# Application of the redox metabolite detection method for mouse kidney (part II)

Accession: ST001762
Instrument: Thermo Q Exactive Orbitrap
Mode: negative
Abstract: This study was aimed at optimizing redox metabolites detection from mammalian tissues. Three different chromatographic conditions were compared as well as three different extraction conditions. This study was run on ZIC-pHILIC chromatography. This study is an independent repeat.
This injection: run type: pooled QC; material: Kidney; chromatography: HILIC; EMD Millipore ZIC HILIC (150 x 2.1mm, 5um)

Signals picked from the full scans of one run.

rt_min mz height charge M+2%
11.70 166.975 9.5e5 1 -
11.70 265.020 5.1e5 1 -
11.70 110.970 3.3e5 - -
11.70 281.015 3.1e5 1 -
11.70 209.976 2.6e5 - -
11.70 262.953 2.3e5 - -
11.70 289.949 1.6e5 1 -
11.70 150.963 1.5e5 - -
11.70 210.034 1.1e5 - -
11.70 220.940 1.1e5 - -
11.70 132.995 9.7e4 - -
11.70 144.946 9.3e4 - -
11.70 90.992 8.3e4 - -
11.70 224.083 7.9e4 - -
11.72 269.943 9.9e4 - -
11.73 270.939 3.8e5 - -
11.73 287.953 3.7e5 - -
11.73 588.076 3.1e5 1 3
11.73 366.928 2.3e5 1 9
11.73 186.965 1.7e5 - -
11.73 290.947 8.8e4 - -
11.75 348.917 1.0e5 - -
11.77 208.937 1.3e5 - -
11.77 198.954 1.1e5 - -
11.77 228.921 9.6e4 - -
11.77 389.986 8.2e4 - -
11.79 339.027 1.2e5 1 -
11.80 313.004 8.1e5 - -
11.80 204.999 7.1e5 1 -
11.80 168.964 4.4e5 - -
11.80 216.981 3.3e5 - -
11.80 633.129 3.0e5 1 -
11.80 247.057 2.2e5 - -
11.80 312.008 2.0e5 - -
11.80 306.066 1.5e5 - -
11.80 364.053 1.3e5 1 -
11.80 276.019 1.1e5 - -
11.80 293.534 9.7e4 - -
11.82 273.002 6.0e5 1 -
11.82 351.057 5.6e5 1 4
11.82 665.217 1.7e5 1 6
11.84 186.004 5.2e5 - -
11.84 198.003 4.2e5 - -
11.84 709.116 2.8e5 - -
11.84 138.971 2.7e5 - -
11.84 390.982 2.7e5 - -
11.84 370.970 1.8e5 - -
11.84 667.066 1.6e5 1 69
11.84 261.073 1.4e5 - -
11.84 142.015 1.4e5 - -
11.84 731.098 1.3e5 - -
11.84 152.918 1.2e5 - -
11.84 333.029 8.9e4 - -
11.84 172.970 8.4e4 - -
11.84 409.044 8.2e4 - -
11.88 84.009 8.9e5 - -
11.88 174.937 5.1e5 - -
11.88 272.992 3.5e5 1 -
11.88 304.982 3.0e5 - -
11.88 194.937 2.6e5 - -
11.88 216.919 1.9e5 - -
11.88 381.049 1.9e5 1 13
11.88 275.017 1.8e5 - -
11.88 373.986 1.6e5 - -
11.88 116.983 1.4e5 - -
11.88 238.892 1.3e5 - -
11.88 285.988 1.3e5 - -
11.88 194.906 1.2e5 - -
11.88 219.015 1.2e5 - -
11.88 391.033 1.1e5 - -
11.88 218.905 9.3e4 - -
11.88 264.942 9.1e4 - -
11.88 314.006 8.2e4 1 -
11.90 336.859 1.1e5 - -
11.90 232.883 1.0e5 - -
11.90 303.998 9.1e4 - -
11.91 216.909 8.6e5 - -
11.91 118.942 6.8e5 - -
11.91 154.015 5.3e5 - -
11.91 216.015 4.1e5 - -
11.91 365.037 3.3e5 1 2
11.91 98.956 2.9e5 - -
11.91 288.987 2.7e5 - -
11.91 158.935 1.9e5 - -
11.91 252.915 1.8e5 - -
11.91 270.925 1.7e5 - -
11.91 124.017 1.3e5 - -
11.91 463.004 1.3e5 - -
11.91 443.021 9.3e4 - -
11.91 492.933 8.7e4 - -
11.91 224.906 8.6e4 - -
11.91 135.945 8.2e4 - -
11.93 363.038 1.3e5 1 -
11.95 111.009 6.4e5 - -
11.95 294.994 4.2e5 1 -
11.95 388.976 1.3e5 - -
11.95 192.910 9.3e4 - -
11.95 293.997 9.0e4 - -
11.97 372.971 2.6e5 - -
11.99 197.975 8.2e5 - -
